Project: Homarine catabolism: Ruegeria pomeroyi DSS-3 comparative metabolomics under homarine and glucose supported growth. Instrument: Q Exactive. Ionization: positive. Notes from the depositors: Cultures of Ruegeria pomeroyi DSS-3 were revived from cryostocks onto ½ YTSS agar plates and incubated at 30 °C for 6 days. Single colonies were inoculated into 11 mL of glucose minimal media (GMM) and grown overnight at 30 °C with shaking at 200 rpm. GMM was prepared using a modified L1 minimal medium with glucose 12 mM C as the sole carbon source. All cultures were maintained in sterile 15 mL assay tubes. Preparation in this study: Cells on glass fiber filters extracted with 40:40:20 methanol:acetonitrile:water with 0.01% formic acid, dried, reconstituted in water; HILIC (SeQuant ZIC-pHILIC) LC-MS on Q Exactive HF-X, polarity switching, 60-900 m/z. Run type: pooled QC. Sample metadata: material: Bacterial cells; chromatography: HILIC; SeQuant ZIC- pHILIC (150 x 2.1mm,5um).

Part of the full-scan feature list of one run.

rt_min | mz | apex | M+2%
7.36 | 399.8906 | 1.8e4 | -
7.36 | 120.0907 | 1.8e4 | -
7.38 | 96.0561 | 2.4e4 | -
7.38 | 226.1074 | 1.9e4 | -
7.38 | 162.1278 | 1.9e4 | -
7.38 | 123.9080 | 1.6e4 | -
7.40 | 232.0924 | 2.9e4 | -
7.40 | 78.9563 | 2.6e4 | -
7.40 | 80.9485 | 2.1e4 | -
7.41 | 64.0302 | 3.2e4 | -
7.41 | 392.2872 | 2.6e4 | -
7.41 | 188.1281 | 1.7e4 | -
7.43 | 84.0643 | 1.2e5 | -
7.43 | 193.0947 | 5.2e4 | -
7.43 | 231.0544 | 3.0e4 | -
7.43 | 155.0042 | 2.9e4 | -
7.43 | 235.0935 | 2.2e4 | -
7.43 | 240.1705 | 2.0e4 | -
7.43 | 161.0123 | 1.7e4 | -
7.43 | 469.9383 | 1.7e4 | -
7.43 | 213.1234 | 1.4e4 | -
7.44 | 99.0382 | 4.1e4 | -
7.44 | 454.3828 | 1.9e4 | -
7.44 | 148.0394 | 1.6e4 | -
7.46 | 152.0473 | 6.8e4 | -
7.46 | 175.1014 | 5.7e4 | -
7.46 | 99.0252 | 3.8e4 | -
7.46 | 228.0915 | 3.0e4 | -
7.46 | 493.3266 | 2.3e4 | -
7.46 | 110.0604 | 2.0e4 | -
7.46 | 220.1116 | 2.0e4 | -
7.46 | 177.0627 | 2.0e4 | -
7.46 | 226.2106 | 1.8e4 | -
7.46 | 84.0450 | 1.7e4 | -
7.46 | 89.1079 | 1.6e4 | -
7.47 | 86.0970 | 9.9e4 | -
7.47 | 180.0568 | 4.4e4 | -
7.47 | 356.8801 | 3.5e4 | -
7.47 | 474.8931 | 3.4e4 | -
7.47 | 218.9364 | 3.0e4 | -
